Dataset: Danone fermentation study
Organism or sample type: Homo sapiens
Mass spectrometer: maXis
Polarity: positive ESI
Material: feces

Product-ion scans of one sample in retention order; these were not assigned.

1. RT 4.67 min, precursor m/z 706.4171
706.4169 / 100.0
365.1350 / 92.4
366.1429 / 25.2
397.2484 / 15.1
337.1072 / 14.6
366.1160 / 14.1
391.2426 / 13.9
363.1767 / 13.4
367.1424 / 12.5
274.1540 / 11.8

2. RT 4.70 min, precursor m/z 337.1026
337.1046 / 100.0
335.2192 / 13.1
293.2017 / 0.8
212.8995 / 0.6
326.1845 / 0.6
335.0937 / 0.6
214.9703 / 0.5
317.2107 / 0.5
317.1568 / 0.5

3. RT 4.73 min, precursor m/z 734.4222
734.4208 / 100.0
419.2055 / 15.4
419.2776 / 14.5
417.2238 / 12.1
438.2180 / 11.8
608.4125 / 11.2
167.0803 / 10.9
546.1721 / 10.9
124.0700 / 10.6
638.4131 / 10.6

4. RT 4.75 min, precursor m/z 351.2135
351.2110 / 100.0
349.2018 / 24.3
349.2340 / 17.6
102.9729 / 10.3
134.0253 / 10.3
181.0336 / 9.4
287.1288 / 9.4
139.0399 / 9.1
201.0567 / 8.2
321.0728 / 7.9

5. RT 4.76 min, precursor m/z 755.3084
755.3155 / 100.0
695.2931 / 41.4
195.1207 / 19.0
753.5054 / 17.8
635.2589 / 15.5
636.2808 / 14.6
169.0998 / 14.1
125.0619 / 12.3
359.2289 / 11.8
95.0472 / 10.4

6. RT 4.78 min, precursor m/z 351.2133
351.2109 / 100.0
349.1953 / 11.9
279.2337 / 7.9
335.1873 / 7.7
197.0036 / 6.5
287.1392 / 6.4
302.1288 / 6.4
332.1916 / 6.4
257.0838 / 6.2
169.0489 / 6.0

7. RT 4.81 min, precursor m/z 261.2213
261.2226 / 100.0
247.0970 / 39.2
182.0643 / 37.1
99.0806 / 32.0
83.0511 / 26.8
79.0523 / 25.8
179.1819 / 25.8
117.0694 / 23.7
123.0791 / 23.7
84.9598 / 22.7

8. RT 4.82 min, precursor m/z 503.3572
503.3540 / 100.0
501.3310 / 24.8
501.2120 / 15.5
365.1835 / 13.1
294.1170 / 11.4
87.0876 / 10.6
240.2704 / 10.1
177.1177 / 9.8
267.1445 / 9.0
295.2060 / 9.0

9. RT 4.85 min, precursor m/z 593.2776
591.4030 / 100.0
337.1029 / 55.2
146.0602 / 45.8
279.1532 / 45.0
365.1415 / 15.6
307.0889 / 13.7
338.1121 / 13.4
203.0805 / 13.0
277.1804 / 11.3
377.1925 / 10.4

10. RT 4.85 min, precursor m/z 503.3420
501.3202 / 100.0
501.2331 / 82.0
229.1500 / 77.0
449.3572 / 73.8
370.1620 / 72.2
452.3248 / 67.2
295.1490 / 62.3
365.2755 / 62.3
501.2743 / 60.7
414.2861 / 57.4

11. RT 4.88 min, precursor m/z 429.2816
429.2839 / 100.0
149.0624 / 22.5
304.1832 / 16.5
133.0652 / 16.2
133.1037 / 15.6
273.0978 / 15.0
336.1806 / 14.7
407.0632 / 11.7
266.1730 / 11.4
189.0729 / 10.8

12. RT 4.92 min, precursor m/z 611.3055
611.3083 / 100.0
423.2015 / 16.7
365.1307 / 12.8
437.2183 / 12.3
609.3614 / 7.4
243.0555 / 7.3
162.0665 / 7.1
289.2839 / 6.6
177.0552 / 6.3
350.1127 / 6.3

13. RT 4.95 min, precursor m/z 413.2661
413.2683 / 100.0
137.1321 / 16.3
149.0602 / 16.0
147.1157 / 14.0
341.1824 / 13.4
145.0340 / 10.8
307.1847 / 10.8
309.1259 / 10.5
368.9819 / 10.2
87.0808 / 9.9

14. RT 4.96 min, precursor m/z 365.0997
365.1030 / 100.0
363.2138 / 7.6
319.2173 / 3.0
179.1098 / 2.9
307.0252 / 2.9
335.9961 / 2.9
243.0547 / 2.7
312.3512 / 2.7
81.0683 / 2.6
303.6929 / 2.6

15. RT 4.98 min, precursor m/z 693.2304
337.1038 / 100.0
379.1199 / 15.3
365.1338 / 11.8
691.3652 / 8.6
339.1065 / 8.1
335.1988 / 7.5
338.0998 / 7.5
379.1712 / 7.2
691.4003 / 6.8
275.0315 / 6.1

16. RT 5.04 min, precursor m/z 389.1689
389.1718 / 100.0
373.2915 / 24.3
371.2501 / 16.7
241.1633 / 16.4
163.0739 / 16.1
333.1115 / 16.1
199.1447 / 15.4
246.1271 / 14.4
371.2771 / 13.8
149.0251 / 12.1

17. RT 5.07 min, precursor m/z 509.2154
509.2148 / 100.0
507.3099 / 6.0
205.1593 / 4.5
221.1326 / 4.5
334.1821 / 4.4
506.2917 / 4.3
436.3303 / 3.9
241.1081 / 3.8
253.9922 / 3.7
349.6669 / 3.7

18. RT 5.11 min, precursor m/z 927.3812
923.0130 / 100.0
927.3865 / 63.5
924.0194 / 34.3
365.2184 / 10.2
867.3793 / 9.7
321.9321 / 7.8
925.0258 / 7.7
453.9457 / 7.4
687.2980 / 7.0
247.9338 / 6.7

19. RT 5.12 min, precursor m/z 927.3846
923.0098 / 100.0
927.3800 / 81.9
924.0197 / 31.5
790.9871 / 20.6
867.3553 / 19.7
868.3760 / 12.4
247.9326 / 10.1
678.9919 / 9.7
925.0072 / 8.9
792.0068 / 8.2

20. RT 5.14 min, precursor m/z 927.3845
923.0099 / 100.0
927.3868 / 79.1
924.0132 / 38.4
867.3632 / 24.8
868.3597 / 16.2
807.3424 / 15.4
790.9973 / 10.9
247.9340 / 8.4
567.2670 / 8.4
365.2094 / 7.6

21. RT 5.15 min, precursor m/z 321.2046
321.2062 / 100.0
319.1931 / 21.2
319.3061 / 14.7
319.1438 / 14.0
315.0912 / 12.7
119.0857 / 12.0
167.0070 / 11.3
176.0851 / 9.9
190.9623 / 9.6
191.0349 / 9.6

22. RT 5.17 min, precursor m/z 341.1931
163.0769 / 100.0
341.1944 / 65.6
339.1078 / 24.4
105.0332 / 24.1
305.1828 / 7.5
325.2674 / 7.1
317.1603 / 7.0
149.0596 / 6.6
119.0872 / 6.1
229.1476 / 5.8

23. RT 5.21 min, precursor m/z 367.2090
365.1364 / 100.0
367.2104 / 32.9
365.2314 / 4.6
365.0867 / 4.6

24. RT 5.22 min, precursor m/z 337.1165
335.2200 / 100.0
139.1117 / 6.4
123.1226 / 5.6
313.0069 / 4.9

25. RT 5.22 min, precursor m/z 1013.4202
1013.4259 / 100.0
953.4025 / 12.8
893.3711 / 10.0
655.3251 / 8.6
171.1149 / 7.6
653.2961 / 7.6
954.3994 / 7.0
833.3601 / 5.8
915.9233 / 5.6
451.2474 / 5.4

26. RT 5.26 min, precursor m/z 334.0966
149.0596 / 100.0
334.0962 / 32.9
150.0629 / 14.2
105.0337 / 11.9
215.0227 / 4.6

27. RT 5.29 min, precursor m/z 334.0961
149.0595 / 100.0
334.0965 / 35.3
105.0333 / 14.5
150.0627 / 14.0
215.0225 / 5.3
197.0111 / 4.3

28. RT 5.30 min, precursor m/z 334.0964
149.0596 / 100.0
334.0968 / 44.1
105.0337 / 13.5
150.0629 / 11.9
215.0234 / 4.0

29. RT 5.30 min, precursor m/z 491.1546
334.0966 / 100.0
149.0596 / 21.2
475.1055 / 11.2
335.0994 / 10.5
105.0336 / 9.2
197.0123 / 4.9
215.0234 / 4.2
371.0814 / 4.1

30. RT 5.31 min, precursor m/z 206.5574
105.0338 / 100.0
197.0122 / 21.6
195.0493 / 21.3
160.9913 / 14.8
179.0016 / 12.8
165.1099 / 8.6
105.0092 / 8.2
124.0858 / 7.9
148.0832 / 5.7
204.0534 / 5.7

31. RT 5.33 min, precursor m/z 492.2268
334.0959 / 100.0
149.0594 / 16.2
335.0995 / 10.6
105.0328 / 8.3
475.1068 / 8.2
215.0209 / 7.2
179.0015 / 4.9
160.9905 / 4.5
335.1719 / 4.1
197.0124 / 4.1

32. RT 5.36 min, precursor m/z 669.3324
373.2280 / 100.0
669.3289 / 85.0
353.0789 / 44.5
355.2167 / 39.1
374.2292 / 27.2
391.2372 / 19.7
337.2034 / 16.7
149.0579 / 12.9
356.2191 / 12.0
667.3188 / 11.6

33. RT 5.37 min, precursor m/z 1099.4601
1099.4591 / 100.0
1040.4340 / 11.5
980.4047 / 10.7
979.4103 / 9.5
799.3503 / 8.6
920.3943 / 8.5
1039.4768 / 8.4
1039.4381 / 6.5
981.4568 / 6.1
1041.4176 / 6.1

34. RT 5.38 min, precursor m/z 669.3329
373.2268 / 100.0
669.3321 / 61.3
355.2167 / 60.2
391.2419 / 50.5
353.0762 / 43.1
374.2289 / 41.8
337.2095 / 24.8
667.3185 / 19.2
338.1119 / 17.9
337.1087 / 16.7

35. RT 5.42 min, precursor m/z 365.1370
365.1380 / 100.0
212.0431 / 3.8
334.0872 / 3.8
199.1303 / 3.5
175.9575 / 3.4
136.9280 / 2.9
193.9918 / 2.9
320.3183 / 2.9
173.1338 / 2.4
196.0986 / 2.3

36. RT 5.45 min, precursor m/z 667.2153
337.1046 / 100.0
338.1082 / 23.3
373.2265 / 18.8
339.2516 / 16.1
355.2163 / 13.6
337.2346 / 12.4
353.1009 / 12.4
233.0801 / 6.1
340.2530 / 4.0

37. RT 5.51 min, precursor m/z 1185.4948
1185.4944 / 100.0
1065.4595 / 16.2
1066.4479 / 10.5
1125.4536 / 10.3
1126.4504 / 8.9
193.1009 / 7.1
1127.5027 / 6.7
705.3513 / 5.5
219.1159 / 5.0
490.9831 / 4.9

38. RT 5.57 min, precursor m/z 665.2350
351.1200 / 100.0
337.1055 / 49.4
352.1258 / 16.9
338.1108 / 5.8

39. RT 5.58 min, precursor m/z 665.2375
351.1198 / 100.0
337.1037 / 62.5
352.1235 / 15.8
338.1072 / 10.1

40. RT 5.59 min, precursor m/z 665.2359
351.1204 / 100.0
337.1034 / 77.4
352.1240 / 21.5
338.1075 / 16.3
339.1097 / 4.0

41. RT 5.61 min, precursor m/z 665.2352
351.1199 / 100.0
337.1044 / 92.8
352.1258 / 29.8
338.1095 / 26.1
353.1283 / 5.7

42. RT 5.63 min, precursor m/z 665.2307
351.1187 / 100.0
337.1048 / 96.0
338.1083 / 26.5
352.1223 / 23.7
663.4287 / 16.0
353.2257 / 6.1
391.2007 / 4.4
177.1125 / 4.3

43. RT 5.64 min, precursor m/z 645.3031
337.1030 / 100.0
331.1862 / 72.9
333.2043 / 54.8
338.1054 / 33.4
149.0621 / 19.1
335.2169 / 17.1
101.0605 / 14.9
332.1889 / 14.1
133.0828 / 13.2
643.3995 / 10.4

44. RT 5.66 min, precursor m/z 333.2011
149.0585 / 100.0
105.0318 / 14.3
150.0625 / 9.8
331.1950 / 6.8

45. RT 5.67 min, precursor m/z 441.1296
441.1302 / 100.0
97.0676 / 11.0
422.1067 / 10.6
147.1165 / 10.3
278.0872 / 9.6
403.3239 / 9.6
439.2837 / 8.9
83.0857 / 8.5
127.0715 / 8.3
168.0607 / 8.3

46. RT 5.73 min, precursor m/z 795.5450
795.5420 / 100.0
793.4695 / 7.5
548.2485 / 5.7
483.3544 / 5.4
117.0902 / 5.3
337.0984 / 5.3
145.0994 / 4.9
473.2923 / 4.9
340.1897 / 4.7
535.2599 / 4.6

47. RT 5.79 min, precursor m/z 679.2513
337.1047 / 100.0
365.1360 / 76.2
338.1082 / 25.1
366.1377 / 17.1

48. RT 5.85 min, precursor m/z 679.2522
337.1045 / 100.0
365.1351 / 59.5
338.1065 / 18.3
366.1390 / 13.0

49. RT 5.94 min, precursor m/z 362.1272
163.0750 / 100.0
105.0329 / 27.6
362.1277 / 18.5
164.0782 / 14.7

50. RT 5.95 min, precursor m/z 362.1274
163.0750 / 100.0
105.0335 / 28.8
362.1285 / 13.5
164.0787 / 13.0
301.1092 / 4.7

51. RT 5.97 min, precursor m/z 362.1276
163.0747 / 100.0
105.0332 / 24.8
164.0789 / 14.8
362.1276 / 13.9
301.1114 / 4.5

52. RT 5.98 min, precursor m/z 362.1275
163.0752 / 100.0
105.0333 / 24.2
164.0786 / 12.3
362.1268 / 11.5
301.1097 / 4.4

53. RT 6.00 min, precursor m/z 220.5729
215.0229 / 100.0
105.0325 / 84.0
209.0643 / 53.3
163.0746 / 49.7
197.0094 / 37.5
179.0021 / 36.6
218.0713 / 21.4
106.0384 / 20.4
166.9816 / 12.6
160.9929 / 12.1

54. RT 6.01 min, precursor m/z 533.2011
362.1274 / 100.0
163.0751 / 19.1
503.1374 / 17.0
105.0331 / 8.4
363.1282 / 7.7
399.1099 / 7.3
301.1080 / 6.2
521.1472 / 5.1
215.0225 / 4.5
197.0125 / 4.3

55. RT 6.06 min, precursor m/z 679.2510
365.1357 / 100.0
337.1043 / 29.2
366.1397 / 21.2
338.1063 / 4.8

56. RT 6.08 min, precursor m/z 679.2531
365.1359 / 100.0
337.1042 / 39.1
366.1387 / 22.1
338.1080 / 6.3

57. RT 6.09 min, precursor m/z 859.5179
859.5162 / 100.0
857.5382 / 31.3
857.0356 / 26.1
133.0869 / 10.2
89.0612 / 7.2
177.1125 / 4.0
247.2073 / 4.0
87.0431 / 3.5
365.1373 / 3.0
856.0533 / 3.0

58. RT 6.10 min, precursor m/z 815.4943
815.4894 / 100.0
813.0126 / 34.4
813.5118 / 29.7
133.0856 / 8.9
291.2303 / 5.2
89.0582 / 4.7
177.1106 / 4.1
365.1336 / 3.4
451.2294 / 3.2
804.4963 / 2.8

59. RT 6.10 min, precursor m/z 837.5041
837.5035 / 100.0
835.0280 / 37.8
835.5228 / 35.1
133.0850 / 11.1
89.0599 / 6.9
177.1093 / 6.8
291.2298 / 3.9
407.2095 / 3.7
365.1316 / 3.7
834.4908 / 3.6

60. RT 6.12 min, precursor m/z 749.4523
749.4490 / 100.0
746.9726 / 45.0
747.4733 / 34.9
133.0865 / 8.7
177.1125 / 7.2
89.0592 / 6.9
247.2057 / 3.7
291.2305 / 3.6
738.4542 / 3.3
738.9590 / 2.9

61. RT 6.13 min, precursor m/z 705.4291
705.4224 / 100.0
365.1357 / 68.2
702.9442 / 32.3
703.4453 / 21.4
366.1398 / 12.6
133.0867 / 10.0
89.0593 / 8.2
177.1111 / 5.6
199.1271 / 4.1
221.1397 / 3.9

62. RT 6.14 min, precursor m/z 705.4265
705.4243 / 100.0
365.1357 / 42.9
702.9449 / 39.4
703.4471 / 31.7
133.0862 / 8.6
177.1118 / 7.9
366.1390 / 6.6
89.0605 / 6.1
359.2963 / 5.9
694.4351 / 5.0

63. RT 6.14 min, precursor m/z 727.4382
727.4371 / 100.0
724.9601 / 41.3
725.4633 / 30.6
133.0854 / 10.0
89.0595 / 7.4
177.1116 / 5.2
247.2065 / 4.3
221.1370 / 3.8
291.2323 / 3.7
716.4497 / 3.3

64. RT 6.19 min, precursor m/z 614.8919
614.8924 / 100.0
133.0855 / 41.3
89.0593 / 27.1
606.3809 / 23.1
177.1119 / 22.7
121.0638 / 21.0
606.8793 / 14.3
165.0901 / 13.6
291.2310 / 13.5
247.2041 / 11.5

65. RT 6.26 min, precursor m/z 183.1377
183.1358 / 100.0
95.0851 / 5.3
118.9953 / 5.3
125.0254 / 5.1
85.0976 / 4.2
179.0204 / 4.0
99.1153 / 3.8
127.0731 / 3.8
131.9742 / 3.8
159.9633 / 3.8

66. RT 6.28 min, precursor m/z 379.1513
379.1517 / 100.0
363.3064 / 11.0
89.0607 / 7.6
341.2082 / 5.2
361.2815 / 3.6
121.1044 / 3.5
196.1282 / 3.1
319.2063 / 2.9
111.1079 / 2.8
330.1162 / 2.7

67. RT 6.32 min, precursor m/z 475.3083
473.3453 / 100.0
475.3081 / 54.2
89.0595 / 6.7
133.0867 / 5.7
177.1085 / 4.6

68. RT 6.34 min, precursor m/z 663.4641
663.4655 / 100.0
661.4464 / 22.8
184.0730 / 22.2
365.1357 / 17.5
366.1442 / 4.0
319.2215 / 2.3
320.2295 / 2.3
185.0761 / 1.8
660.5167 / 1.8
177.1091 / 1.5

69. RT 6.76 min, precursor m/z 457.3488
457.3477 / 100.0
455.3510 / 26.3
207.1749 / 12.9
229.1562 / 7.1
437.3406 / 6.4
233.1544 / 6.2
438.3442 / 4.3
135.1174 / 4.0
230.1614 / 3.7
189.1642 / 3.5

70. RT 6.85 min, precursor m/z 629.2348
629.2331 / 100.0
337.1033 / 25.6
261.1114 / 15.2
409.1228 / 13.8
611.4785 / 10.9
338.1165 / 8.8
163.0733 / 8.1
133.0818 / 6.9
339.1106 / 6.6
262.1125 / 6.5

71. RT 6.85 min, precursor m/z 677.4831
677.4802 / 100.0
365.1357 / 41.3
337.1055 / 17.8
366.1409 / 8.5
338.1080 / 4.7
397.3511 / 2.5
337.0623 / 2.2
675.3141 / 1.7

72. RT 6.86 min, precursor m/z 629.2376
629.2371 / 100.0
261.1071 / 26.0
409.1274 / 15.3
133.0840 / 13.4
627.3953 / 11.6
611.4737 / 11.5
338.1121 / 9.7
337.1028 / 9.3
89.0593 / 8.7
507.1962 / 7.2

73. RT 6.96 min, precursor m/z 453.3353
451.2674 / 100.0
453.3401 / 73.8
205.1602 / 27.7
233.1539 / 25.0
435.3297 / 17.6
229.1562 / 13.6
163.1123 / 13.0
435.3740 / 12.3
437.3430 / 10.9
451.2048 / 8.8

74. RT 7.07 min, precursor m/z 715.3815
337.1042 / 100.0
338.1082 / 22.0
401.2675 / 11.4

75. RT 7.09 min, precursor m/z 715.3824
337.1039 / 100.0
338.1084 / 19.1
401.2682 / 11.4

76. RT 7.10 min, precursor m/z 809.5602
809.5600 / 100.0
365.1387 / 7.1
805.6223 / 5.3
337.1045 / 4.6
805.5697 / 3.7
211.0898 / 3.6
495.2538 / 3.5
366.1359 / 3.4
807.4404 / 3.3
335.2649 / 2.9

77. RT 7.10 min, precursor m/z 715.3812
337.1037 / 100.0
338.1054 / 17.9
401.2661 / 12.1
402.2690 / 5.7
615.4195 / 4.9

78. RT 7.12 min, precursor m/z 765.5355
765.5332 / 100.0
449.3027 / 34.5
450.3037 / 6.5
761.5828 / 3.1
763.6240 / 2.3
109.1018 / 2.1
333.2938 / 2.1
401.2715 / 2.0
762.5298 / 2.0
761.4978 / 1.9

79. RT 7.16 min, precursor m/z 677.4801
677.4823 / 100.0
365.1369 / 37.3
337.1017 / 17.3
366.1382 / 6.4
338.1073 / 4.8
674.5357 / 1.6
675.4288 / 1.6

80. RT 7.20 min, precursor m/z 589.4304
589.4283 / 100.0
411.3611 / 23.9
412.3636 / 4.6
586.4847 / 2.3
429.3799 / 2.1
587.4238 / 1.3
587.3729 / 1.1

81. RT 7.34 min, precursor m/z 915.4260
601.3112 / 100.0
602.3120 / 34.1
315.0965 / 15.9
789.9887 / 8.5
677.9750 / 6.2
179.0670 / 5.5
545.2481 / 5.4
259.0326 / 4.2
321.9295 / 4.1

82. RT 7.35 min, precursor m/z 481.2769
481.2808 / 100.0
425.2159 / 18.3
207.1002 / 14.9
123.0806 / 14.5
471.3133 / 12.0
83.0857 / 11.4
319.2236 / 10.5
129.0709 / 10.2
461.2975 / 10.2
479.3139 / 9.6

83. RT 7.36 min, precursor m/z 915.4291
601.3114 / 100.0
602.3142 / 31.7
789.9858 / 8.6
603.3177 / 7.5
315.0941 / 6.9
179.0673 / 5.3
677.9777 / 5.0
545.2468 / 4.0

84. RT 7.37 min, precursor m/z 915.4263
601.3127 / 100.0
602.3148 / 39.3
677.9762 / 13.8
603.3121 / 11.7
789.9913 / 9.8
247.9308 / 7.0
315.0934 / 5.4
545.2478 / 5.4
179.0672 / 5.4
527.2470 / 4.5

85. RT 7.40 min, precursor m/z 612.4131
612.4091 / 100.0
610.4402 / 14.7
609.3282 / 11.5
411.3609 / 10.9
609.9418 / 10.5
609.4637 / 9.7
117.0910 / 8.6
175.1347 / 7.6
186.1187 / 6.9
244.1603 / 6.4

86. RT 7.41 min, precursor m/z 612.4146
612.4142 / 100.0
215.1450 / 10.2
609.9216 / 7.1
610.4481 / 7.0
609.4232 / 6.0
244.1645 / 5.7
295.2232 / 5.4
430.3718 / 5.4
609.4709 / 4.9
167.0680 / 4.4

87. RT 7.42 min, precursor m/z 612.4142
612.4172 / 100.0
117.0920 / 9.8
186.1252 / 7.4
149.0609 / 5.2
609.4628 / 4.9
595.3214 / 4.8
609.3814 / 4.8
610.4318 / 4.8
609.8477 / 4.7
609.9338 / 4.3

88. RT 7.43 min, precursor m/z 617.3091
617.3076 / 100.0
615.4469 / 42.9
614.4338 / 30.3
179.0693 / 18.4
195.0645 / 12.7
389.1759 / 12.4
315.0977 / 11.7
317.1747 / 11.7
259.0301 / 11.5
269.1274 / 8.1

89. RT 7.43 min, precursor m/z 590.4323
175.1360 / 100.0
233.1747 / 96.8
117.0906 / 92.7
397.2222 / 50.0
587.4328 / 31.8
99.0787 / 30.4
137.1089 / 30.4
204.1512 / 26.8
379.2072 / 25.9
483.3476 / 25.9

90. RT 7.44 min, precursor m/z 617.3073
617.3096 / 100.0
615.4326 / 16.8
614.4310 / 12.7
615.3801 / 9.2
613.4178 / 7.0
269.1388 / 6.3
613.9202 / 6.0
389.1655 / 5.4
315.0953 / 4.8
117.0927 / 4.1

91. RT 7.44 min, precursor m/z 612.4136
612.4157 / 100.0
609.4159 / 7.3
609.9368 / 4.6
180.9914 / 4.3
215.1473 / 4.3
601.4235 / 4.0
117.0871 / 3.9
371.2305 / 3.9
211.1442 / 3.5
244.1634 / 3.5

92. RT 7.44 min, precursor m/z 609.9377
601.4289 / 100.0
411.3723 / 94.9
215.1261 / 93.6
607.3598 / 80.8
607.4593 / 76.9
609.9391 / 73.1
302.2075 / 69.2
117.0903 / 68.0
607.4156 / 61.6
277.2253 / 59.0

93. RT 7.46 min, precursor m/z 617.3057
617.3026 / 100.0
269.1369 / 24.8
614.4300 / 23.5
615.4448 / 21.5
315.0951 / 14.6
179.0689 / 11.8
317.1789 / 10.3
613.4299 / 9.4
613.9114 / 9.4
389.1711 / 8.6

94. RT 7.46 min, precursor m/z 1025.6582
1025.6616 / 100.0
1022.6724 / 9.5
87.0469 / 8.1
1021.6850 / 7.6
979.6509 / 6.3
1021.7429 / 6.2
1022.7620 / 5.3
980.6602 / 4.3
1023.7174 / 4.3
290.8565 / 4.2

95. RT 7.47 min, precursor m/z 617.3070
617.3032 / 100.0
315.0998 / 16.3
615.4444 / 15.6
269.1433 / 12.7
261.1091 / 10.3
614.4410 / 10.2
389.1631 / 9.5
561.2366 / 8.1
519.3013 / 7.8
613.9005 / 7.5

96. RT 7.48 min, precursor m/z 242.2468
242.2491 / 100.0
85.1024 / 7.1
143.1038 / 3.3
153.0737 / 3.2
84.0828 / 3.1
219.1725 / 3.1
183.1097 / 2.9
109.0620 / 2.4
227.1679 / 2.4
105.0447 / 1.9

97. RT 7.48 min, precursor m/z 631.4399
631.4422 / 100.0
629.4422 / 19.3
207.1867 / 5.3
195.1174 / 5.2
284.2664 / 4.4
207.0945 / 4.3
628.4432 / 4.3
320.2213 / 4.2
596.5563 / 4.2
538.1765 / 4.1

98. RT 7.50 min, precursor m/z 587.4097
587.4129 / 100.0
585.4373 / 10.5
585.3570 / 8.5
411.3643 / 8.5
108.0866 / 5.8
166.1300 / 5.5
584.3892 / 4.6
117.0886 / 4.0
283.2733 / 3.9
233.1415 / 3.6

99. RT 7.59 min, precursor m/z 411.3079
411.3062 / 100.0
175.1441 / 8.2
81.0667 / 7.9
409.3013 / 7.9
267.1412 / 7.7
205.1980 / 7.4
394.3585 / 6.5
280.2326 / 6.0
396.4134 / 6.0
189.1636 / 5.8

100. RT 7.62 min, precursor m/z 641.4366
641.4370 / 100.0
639.4514 / 12.3
638.9675 / 11.9
117.0913 / 11.7
638.9220 / 4.7
337.1082 / 4.6
175.1297 / 4.2
186.1259 / 4.1
638.4700 / 3.6
273.1666 / 3.3
